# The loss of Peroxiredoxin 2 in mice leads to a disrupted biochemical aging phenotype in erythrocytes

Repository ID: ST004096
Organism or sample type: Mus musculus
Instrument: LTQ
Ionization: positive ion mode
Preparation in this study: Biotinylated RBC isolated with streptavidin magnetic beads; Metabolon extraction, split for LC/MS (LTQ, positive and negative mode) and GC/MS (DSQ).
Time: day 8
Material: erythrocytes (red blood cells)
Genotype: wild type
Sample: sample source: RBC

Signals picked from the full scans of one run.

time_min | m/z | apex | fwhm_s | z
6.10 | 688.6 | 1.7e4 | 2 | -
6.10 | 870.5 | 1.5e4 | 4 | -
6.10 | 750.5 | 1.4e4 | 6 | -
6.11 | 186.1 | 5.9e4 | 7 | -
6.11 | 848.5 | 5.6e4 | 7 | 1
6.11 | 818.0 | 5.6e4 | 4 | -
6.11 | 332.6 | 5.5e4 | 4 | -
6.11 | 832.4 | 4.6e4 | 4 | -
6.11 | 218.2 | 4.5e4 | 6 | -
6.11 | 413.4 | 4.1e4 | 2 | -
6.11 | 701.1 | 3.5e4 | 3 | -
6.11 | 423.4 | 3.1e4 | 3 | -
6.11 | 517.3 | 2.8e4 | 5 | -
6.11 | 578.4 | 2.7e4 | 3 | -
6.11 | 422.5 | 2.5e4 | 4 | -
6.11 | 343.3 | 2.1e4 | 6 | -
6.11 | 893.6 | 1.9e4 | 4 | 1
6.11 | 901.0 | 1.8e4 | 4 | -
6.11 | 892.4 | 1.7e4 | 3 | -
6.11 | 679.1 | 1.7e4 | 2 | -
6.11 | 261.1 | 1.7e4 | 6 | -
6.11 | 652.4 | 1.7e4 | 5 | -
6.11 | 707.5 | 1.5e4 | 6 | -
6.11 | 458.1 | 1.5e4 | 3 | -
6.11 | 885.7 | 1.1e4 | 4 | -
6.12 | 646.8 | 7.9e4 | 4 | -
6.12 | 326.7 | 7.1e4 | 5 | -
6.12 | 846.2 | 4.9e4 | 4 | 1
6.12 | 586.0 | 4.3e4 | 2 | -
6.12 | 844.1 | 3.5e4 | 3 | 1
6.12 | 490.4 | 3.5e4 | 4 | -
6.12 | 852.9 | 2.9e4 | 2 | -
6.12 | 888.3 | 2.8e4 | 8 | -
6.12 | 335.1 | 2.6e4 | 4 | -
6.12 | 230.1 | 2.1e4 | 7 | -
6.12 | 466.7 | 1.9e4 | 3 | -
6.12 | 868.3 | 1.7e4 | 3 | -
6.12 | 310.4 | 1.5e4 | 2 | -
6.13 | 323.7 | 5.9e4 | 7 | -
6.13 | 681.6 | 5.2e4 | 4 | 1
6.13 | 328.1 | 4.0e4 | 9 | -
6.13 | 210.1 | 3.9e4 | 10 | -
6.13 | 377.3 | 3.3e4 | 4 | -
6.13 | 701.6 | 3.3e4 | 2 | -
6.13 | 246.1 | 2.7e4 | 5 | -
6.13 | 847.0 | 2.6e4 | 4 | -
6.13 | 296.1 | 2.6e4 | 9 | -
6.13 | 331.8 | 2.5e4 | 6 | -
6.13 | 921.3 | 1.6e4 | 4 | -
6.13 | 523.9 | 1.6e4 | 3 | -
6.13 | 289.0 | 1.4e4 | 4 | -
6.13 | 363.0 | 1.3e4 | 4 | -
6.13 | 203.8 | 6.3e4 | 3 | -
6.13 | 586.3 | 4.6e4 | 5 | -
6.13 | 681.2 | 4.1e4 | 2 | -
6.13 | 337.1 | 3.6e4 | 2 | -
6.13 | 659.3 | 3.3e4 | 4 | 1
6.13 | 899.8 | 2.7e4 | 4 | -
6.13 | 717.4 | 2.4e4 | 4 | -
6.13 | 703.5 | 2.3e4 | 2 | -
6.13 | 406.4 | 2.2e4 | 4 | -
6.13 | 542.2 | 2.0e4 | 8 | -
6.13 | 684.0 | 1.9e4 | 5 | -
6.13 | 852.0 | 1.9e4 | 4 | -
6.13 | 481.1 | 1.8e4 | 3 | -
6.13 | 667.2 | 1.7e4 | 4 | -
6.13 | 879.5 | 1.5e4 | 4 | -
6.13 | 249.1 | 1.3e4 | 4 | -
6.14 | 308.1 | 5.1e4 | 4 | -
6.14 | 356.3 | 4.6e4 | 13 | -
6.14 | 896.5 | 4.3e4 | 7 | -
6.14 | 647.9 | 3.8e4 | 4 | -
6.14 | 720.5 | 3.4e4 | 3 | -
6.14 | 637.6 | 3.2e4 | 3 | -
6.14 | 269.2 | 3.0e4 | 16 | -
6.14 | 367.1 | 3.0e4 | 2 | -
6.14 | 336.3 | 2.6e4 | 4 | -
6.14 | 716.8 | 2.2e4 | 4 | -
6.15 | 897.6 | 5.1e4 | 3 | 1
6.15 | 802.4 | 4.9e4 | 6 | -
6.15 | 526.2 | 4.6e4 | 5 | -
6.15 | 836.5 | 4.4e4 | 2 | -
6.15 | 873.9 | 3.4e4 | 7 | -
6.15 | 796.1 | 2.4e4 | 2 | -
6.15 | 774.6 | 2.1e4 | 3 | -
6.15 | 241.2 | 2.0e4 | 7 | -
6.15 | 628.6 | 1.5e4 | 2 | -
6.15 | 665.5 | 1.2e4 | 6 | -
6.15 | 876.5 | 4.6e4 | 3 | 1
6.15 | 220.9 | 2.9e4 | 9 | -
6.15 | 601.0 | 1.4e4 | 4 | -
6.15 | 715.3 | 1.4e4 | 4 | -
6.16 | 413.9 | 6.7e4 | 6 | -
6.16 | 615.6 | 4.8e4 | 4 | -
6.16 | 895.7 | 4.4e4 | 3 | -
6.16 | 466.9 | 4.3e4 | 2 | -
6.16 | 871.7 | 2.8e4 | 2 | -
6.16 | 882.6 | 2.8e4 | 2 | -
6.16 | 782.2 | 2.6e4 | 5 | -
6.16 | 509.3 | 2.6e4 | 10 | -
6.16 | 403.4 | 2.5e4 | 9 | -
6.16 | 575.2 | 2.4e4 | 5 | -
6.16 | 266.2 | 2.1e4 | 3 | -
6.16 | 276.2 | 1.7e4 | 7 | -
6.16 | 662.3 | 1.7e4 | 6 | -
6.16 | 500.4 | 1.5e4 | 5 | -
6.17 | 740.3 | 3.2e4 | 5 | -
6.17 | 554.1 | 3.1e4 | 4 | -
6.17 | 287.0 | 2.0e4 | 8 | -
6.17 | 461.3 | 1.2e4 | 7 | -
6.17 | 329.9 | 5.9e4 | 13 | -
6.17 | 312.3 | 4.3e4 | 3 | -
6.17 | 593.5 | 3.4e4 | 4 | -
6.17 | 361.3 | 2.7e4 | 6 | -
6.17 | 404.3 | 2.5e4 | 4 | -
6.17 | 265.2 | 2.1e4 | 11 | -
6.17 | 244.1 | 1.8e4 | 4 | -
6.17 | 608.3 | 1.7e4 | 8 | -
6.17 | 644.4 | 1.6e4 | 6 | -
6.17 | 141.2 | 1.1e4 | 9 | -
6.18 | 224.0 | 5.7e4 | 30 | -
6.18 | 223.0 | 5.4e4 | 20 | -
6.18 | 283.1 | 4.0e4 | 8 | -
6.18 | 416.4 | 3.1e4 | 4 | -
6.18 | 227.0 | 2.9e4 | 6 | -
6.18 | 872.7 | 2.8e4 | 2 | -
6.18 | 400.4 | 2.8e4 | 4 | -
6.18 | 293.1 | 2.7e4 | 5 | -
6.18 | 511.3 | 2.2e4 | 8 | -
6.18 | 492.3 | 2.0e4 | 2 | -
6.18 | 214.2 | 2.0e4 | 6 | -
6.18 | 710.9 | 1.9e4 | 3 | -
6.18 | 386.4 | 1.9e4 | 6 | -
6.18 | 444.2 | 1.7e4 | 8 | -
6.18 | 373.2 | 1.6e4 | 5 | -
6.18 | 465.2 | 1.6e4 | 4 | -
6.19 | 479.2 | 5.2e4 | 8 | 1
6.19 | 183.0 | 4.8e4 | 40 | -
6.19 | 571.6 | 4.7e4 | 3 | -
6.19 | 256.1 | 4.3e4 | 4 | -
6.19 | 507.3 | 4.3e4 | 4 | -
6.19 | 549.5 | 3.8e4 | 3 | -
6.19 | 496.9 | 3.0e4 | 5 | -
6.19 | 791.5 | 2.8e4 | 6 | -
6.19 | 687.2 | 2.8e4 | 4 | -
6.19 | 758.6 | 2.7e4 | 7 | 1
6.19 | 716.2 | 2.4e4 | 11 | -
6.19 | 470.2 | 2.0e4 | 8 | -
6.19 | 451.2 | 1.9e4 | 7 | -
6.19 | 798.5 | 1.6e4 | 7 | -
6.19 | 289.1 | 1.4e4 | 2 | -
6.19 | 452.3 | 1.4e4 | 2 | -
6.19 | 115.2 | 1.1e4 | 5 | -
6.19 | 431.4 | 8.6e4 | 3 | -
6.19 | 804.1 | 7.3e4 | 6 | -
6.19 | 434.3 | 7.2e4 | 3 | -
6.19 | 809.6 | 7.1e4 | 2 | -
6.19 | 414.3 | 6.8e4 | 3 | -
6.19 | 401.4 | 6.7e4 | 14 | -
6.19 | 824.0 | 6.2e4 | 2 | -
6.19 | 495.4 | 5.7e4 | 4 | -
6.19 | 304.5 | 5.5e4 | 6 | -
6.19 | 429.2 | 5.3e4 | 3 | 1
6.19 | 432.3 | 4.6e4 | 4 | -
6.19 | 803.1 | 4.6e4 | 6 | -
6.19 | 104.2 | 4.5e4 | 6 | -
6.19 | 447.3 | 4.4e4 | 4 | -
6.19 | 304.9 | 4.4e4 | 6 | -
6.19 | 510.7 | 4.3e4 | 2 | -
6.19 | 506.2 | 4.2e4 | 2 | -
6.19 | 415.3 | 4.2e4 | 4 | -
6.19 | 822.8 | 4.2e4 | 3 | -
6.19 | 800.0 | 3.5e4 | 6 | -
6.19 | 524.0 | 3.5e4 | 4 | -
6.19 | 301.0 | 3.5e4 | 8 | -
6.19 | 284.2 | 3.3e4 | 3 | -
6.19 | 886.4 | 3.0e4 | 5 | -
6.19 | 594.1 | 2.8e4 | 4 | -
6.19 | 332.2 | 2.7e4 | 6 | -
6.19 | 387.5 | 2.7e4 | 2 | -
6.19 | 556.2 | 2.6e4 | 3 | -
6.19 | 526.9 | 2.5e4 | 6 | -
6.19 | 858.6 | 2.4e4 | 3 | -
6.19 | 550.4 | 2.4e4 | 3 | -
6.19 | 369.4 | 1.9e4 | 6 | -
6.19 | 522.6 | 1.7e4 | 4 | -
6.19 | 347.1 | 1.7e4 | 5 | -
6.19 | 562.1 | 1.6e4 | 2 | -
6.19 | 540.3 | 1.5e4 | 3 | -
6.19 | 955.9 | 1.5e4 | 4 | -
6.19 | 747.4 | 1.3e4 | 4 | -
6.19 | 546.2 | 1.3e4 | 2 | -
6.20 | 413.1 | 8.6e4 | 4 | -
6.20 | 407.4 | 6.7e4 | 4 | -
6.20 | 191.1 | 3.4e4 | 5 | -
6.20 | 822.1 | 3.3e4 | 4 | 1
6.20 | 375.3 | 3.2e4 | 8 | -
6.20 | 406.4 | 3.0e4 | 3 | -
6.20 | 446.3 | 2.8e4 | 6 | -
6.20 | 605.2 | 2.6e4 | 3 | -
6.20 | 702.2 | 2.6e4 | 3 | -
6.20 | 316.3 | 2.5e4 | 6 | -
6.20 | 518.4 | 2.4e4 | 4 | -
6.20 | 475.0 | 2.3e4 | 6 | -
6.20 | 482.2 | 2.2e4 | 4 | -
6.20 | 380.1 | 1.8e4 | 7 | -
6.20 | 640.7 | 1.8e4 | 7 | -
6.20 | 909.8 | 1.5e4 | 4 | -
6.20 | 499.2 | 1.5e4 | 7 | -
6.20 | 891.1 | 1.0e4 | 5 | -
6.21 | 338.2 | 7.4e4 | 2 | 1
6.21 | 393.4 | 5.4e4 | 3 | -
6.21 | 505.2 | 5.0e4 | 5 | -
6.21 | 233.0 | 3.9e4 | 4 | -
6.21 | 298.1 | 3.9e4 | 4 | -
6.21 | 280.1 | 3.4e4 | 9 | -
6.21 | 239.2 | 3.0e4 | 3 | -
6.21 | 225.1 | 2.5e4 | 14 | -
6.21 | 241.1 | 2.5e4 | 6 | -
6.21 | 228.2 | 2.4e4 | 2 | -
6.21 | 253.1 | 2.4e4 | 4 | -
6.21 | 464.1 | 2.1e4 | 8 | -
6.21 | 876.1 | 2.1e4 | 2 | -
6.21 | 367.4 | 2.1e4 | 8 | -
6.21 | 551.8 | 1.9e4 | 4 | -
6.21 | 443.5 | 1.9e4 | 4 | -
6.21 | 285.1 | 1.7e4 | 7 | -
6.21 | 865.5 | 1.6e4 | 6 | -
6.21 | 689.4 | 7.0e4 | 4 | 1
6.21 | 756.5 | 6.7e4 | 4 | 1
6.21 | 801.4 | 6.7e4 | 7 | -
6.21 | 839.0 | 4.5e4 | 4 | -
6.21 | 364.5 | 4.5e4 | 2 | -
6.21 | 721.9 | 4.3e4 | 4 | 1
6.21 | 362.2 | 3.7e4 | 13 | -
6.21 | 491.9 | 3.6e4 | 3 | -
6.21 | 235.0 | 3.4e4 | 9 | -
6.21 | 611.6 | 3.3e4 | 4 | -
6.21 | 313.2 | 3.2e4 | 6 | -
6.21 | 874.5 | 3.1e4 | 12 | -
6.21 | 299.0 | 3.0e4 | 16 | -
6.21 | 483.4 | 2.9e4 | 3 | -
6.21 | 507.0 | 2.7e4 | 3 | -
6.21 | 866.3 | 2.7e4 | 7 | -
6.21 | 869.4 | 2.4e4 | 3 | 1
6.21 | 476.4 | 2.3e4 | 8 | -
6.21 | 466.2 | 1.9e4 | 4 | -
6.21 | 249.1 | 1.9e4 | 13 | -
6.21 | 477.4 | 1.7e4 | 3 | -
6.21 | 512.4 | 1.7e4 | 5 | -
6.21 | 630.4 | 1.6e4 | 6 | -
6.21 | 900.7 | 1.6e4 | 3 | -
6.22 | 832.7 | 7.8e4 | 2 | -
6.22 | 495.1 | 5.2e4 | 4 | -
6.22 | 528.1 | 4.4e4 | 5 | -
6.22 | 724.3 | 3.9e4 | 5 | -
6.22 | 297.1 | 3.6e4 | 22 | -
6.22 | 226.1 | 3.2e4 | 12 | -
6.22 | 538.9 | 3.2e4 | 4 | -
6.22 | 872.1 | 2.9e4 | 11 | 1
6.22 | 754.4 | 2.9e4 | 5 | -
6.22 | 300.2 | 2.5e4 | 3 | -
6.22 | 334.0 | 2.4e4 | 5 | -
6.22 | 668.0 | 2.1e4 | 4 | -
6.22 | 591.6 | 2.1e4 | 6 | -
6.22 | 751.4 | 2.0e4 | 2 | 1
6.22 | 695.2 | 1.9e4 | 5 | -
6.23 | 392.1 | 5.5e4 | 7 | -
6.23 | 439.6 | 4.7e4 | 4 | -
6.23 | 722.3 | 4.0e4 | 3 | -
6.23 | 868.1 | 3.1e4 | 4 | -
6.23 | 291.1 | 2.3e4 | 10 | -
6.23 | 746.1 | 2.3e4 | 3 | -
6.23 | 314.1 | 2.3e4 | 11 | -
6.23 | 388.2 | 2.2e4 | 12 | -
6.23 | 281.1 | 2.1e4 | 17 | -
6.23 | 429.8 | 1.6e4 | 5 | -
6.23 | 888.4 | 1.3e4 | 3 | -
6.23 | 279.1 | 7.4e4 | 23 | -
6.23 | 179.1 | 6.3e4 | 11 | -
6.23 | 808.4 | 4.4e4 | 4 | -
6.23 | 103.2 | 4.1e4 | 38 | -
6.23 | 902.5 | 3.8e4 | 4 | -
6.23 | 213.0 | 3.5e4 | 19 | -
6.23 | 836.9 | 3.3e4 | 4 | -
6.23 | 259.0 | 2.9e4 | 2 | -
6.23 | 890.3 | 2.8e4 | 3 | -
6.23 | 481.8 | 2.7e4 | 3 | -
6.23 | 524.6 | 2.7e4 | 5 | -
6.23 | 315.2 | 2.6e4 | 3 | -
6.23 | 236.2 | 2.5e4 | 15 | -
6.23 | 345.1 | 2.5e4 | 6 | -
6.23 | 389.1 | 2.5e4 | 6 | -
6.23 | 840.7 | 2.4e4 | 5 | -
6.23 | 459.4 | 2.3e4 | 5 | -
6.23 | 243.3 | 2.1e4 | 4 | -
6.23 | 760.2 | 2.0e4 | 4 | -
6.23 | 558.2 | 1.8e4 | 6 | -
6.23 | 882.2 | 1.8e4 | 5 | -
6.23 | 654.2 | 1.7e4 | 6 | -
6.23 | 352.2 | 1.5e4 | 3 | -
6.23 | 460.5 | 1.3e4 | 6 | -
6.23 | 469.2 | 1.3e4 | 6 | -
6.24 | 439.1 | 6.1e4 | 3 | -
6.24 | 445.4 | 5.5e4 | 5 | -
6.24 | 294.3 | 4.4e4 | 3 | -
6.24 | 306.3 | 4.2e4 | 2 | -
6.24 | 450.3 | 3.9e4 | 2 | -
6.24 | 863.1 | 3.7e4 | 4 | -
6.24 | 382.2 | 3.7e4 | 7 | -
6.24 | 222.3 | 3.7e4 | 7 | -
6.24 | 548.3 | 3.6e4 | 7 | -
6.24 | 876.4 | 3.6e4 | 2 | -
6.24 | 552.3 | 3.3e4 | 6 | -
6.24 | 219.0 | 3.1e4 | 13 | -
6.24 | 251.1 | 3.0e4 | 7 | -
6.24 | 861.1 | 2.9e4 | 4 | 1
6.24 | 532.0 | 2.8e4 | 8 | -
6.24 | 913.4 | 2.7e4 | 4 | -
6.24 | 290.1 | 2.6e4 | 4 | -
6.24 | 320.3 | 2.6e4 | 4 | -
6.24 | 611.0 | 2.4e4 | 4 | -
6.24 | 535.1 | 2.3e4 | 6 | -
6.24 | 292.1 | 2.1e4 | 3 | -
6.24 | 266.1 | 2.1e4 | 4 | -
6.24 | 600.4 | 2.0e4 | 4 | -
6.24 | 694.2 | 1.9e4 | 3 | -
6.24 | 365.4 | 1.7e4 | 4 | -
6.24 | 696.1 | 1.6e4 | 5 | -
6.24 | 652.3 | 1.3e4 | 4 | -
6.25 | 477.9 | 7.4e4 | 4 | -
6.25 | 432.9 | 7.4e4 | 4 | -
6.25 | 503.3 | 5.9e4 | 12 | -
6.25 | 861.5 | 5.5e4 | 4 | -
6.25 | 851.5 | 4.8e4 | 3 | -
6.25 | 542.4 | 3.6e4 | 4 | -
6.25 | 387.2 | 3.3e4 | 2 | -
6.25 | 520.6 | 3.3e4 | 3 | -
6.25 | 305.8 | 3.3e4 | 9 | -
6.25 | 232.1 | 3.3e4 | 10 | -
6.25 | 461.3 | 3.1e4 | 2 | 1
6.25 | 523.4 | 3.0e4 | 6 | -
6.25 | 614.4 | 2.7e4 | 4 | 1
6.25 | 346.2 | 2.7e4 | 4 | -
6.25 | 778.6 | 2.6e4 | 4 | -
6.25 | 344.2 | 2.6e4 | 10 | -
6.25 | 904.6 | 2.5e4 | 4 | -
6.25 | 796.6 | 2.4e4 | 5 | 1
6.25 | 363.2 | 2.4e4 | 2 | -
6.25 | 505.4 | 2.4e4 | 4 | -
6.25 | 449.0 | 2.3e4 | 3 | -
6.25 | 530.2 | 2.2e4 | 9 | -
6.25 | 335.2 | 2.1e4 | 3 | -
6.25 | 339.2 | 2.1e4 | 7 | -
6.25 | 275.2 | 1.9e4 | 12 | -
6.25 | 922.6 | 1.8e4 | 6 | 1
6.25 | 378.2 | 1.8e4 | 8 | -
6.25 | 456.1 | 1.7e4 | 8 | -
6.25 | 554.0 | 1.7e4 | 4 | -
6.25 | 845.4 | 1.4e4 | 3 | -
6.25 | 624.9 | 1.3e4 | 6 | -
6.25 | 155.1 | 8.2e4 | 13 | -
6.25 | 613.1 | 5.8e4 | 5 | 1
6.25 | 303.9 | 5.6e4 | 10 | -
6.25 | 440.1 | 5.5e4 | 3 | -
6.25 | 212.1 | 4.9e4 | 10 | -
6.25 | 449.7 | 4.7e4 | 3 | -
6.25 | 282.5 | 3.6e4 | 7 | -
6.25 | 864.4 | 3.6e4 | 5 | -
6.25 | 520.0 | 3.2e4 | 3 | -
6.25 | 533.2 | 3.1e4 | 3 | -
6.25 | 498.1 | 3.0e4 | 2 | -
6.25 | 413.5 | 3.0e4 | 3 | -
6.25 | 318.6 | 3.0e4 | 10 | -
6.25 | 267.1 | 2.4e4 | 8 | -
6.25 | 263.1 | 2.4e4 | 9 | -
6.25 | 841.2 | 2.3e4 | 3 | -
6.25 | 634.0 | 2.3e4 | 4 | -
6.25 | 800.5 | 2.1e4 | 2 | -
6.25 | 635.3 | 2.1e4 | 2 | -
6.25 | 530.9 | 1.9e4 | 4 | -
6.25 | 879.6 | 1.5e4 | 5 | -
6.25 | 288.9 | 1.4e4 | 9 | -
6.25 | 696.6 | 1.4e4 | 4 | -
6.25 | 366.3 | 1.4e4 | 7 | -
6.26 | 834.9 | 8.2e4 | 7 | -
6.26 | 875.3 | 5.0e4 | 2 | -
6.26 | 802.1 | 4.8e4 | 3 | -
6.26 | 255.1 | 3.6e4 | 15 | -
6.26 | 270.2 | 3.4e4 | 6 | -
6.26 | 531.3 | 3.2e4 | 8 | -
6.26 | 504.2 | 3.2e4 | 6 | -
6.26 | 321.6 | 2.7e4 | 3 | -
6.26 | 874.0 | 2.7e4 | 2 | -
6.26 | 527.3 | 2.5e4 | 3 | -
6.26 | 843.2 | 2.0e4 | 5 | -
6.26 | 253.3 | 2.0e4 | 5 | -
6.26 | 673.9 | 1.9e4 | 3 | -
6.26 | 887.5 | 1.9e4 | 9 | -
6.26 | 745.3 | 1.8e4 | 3 | -
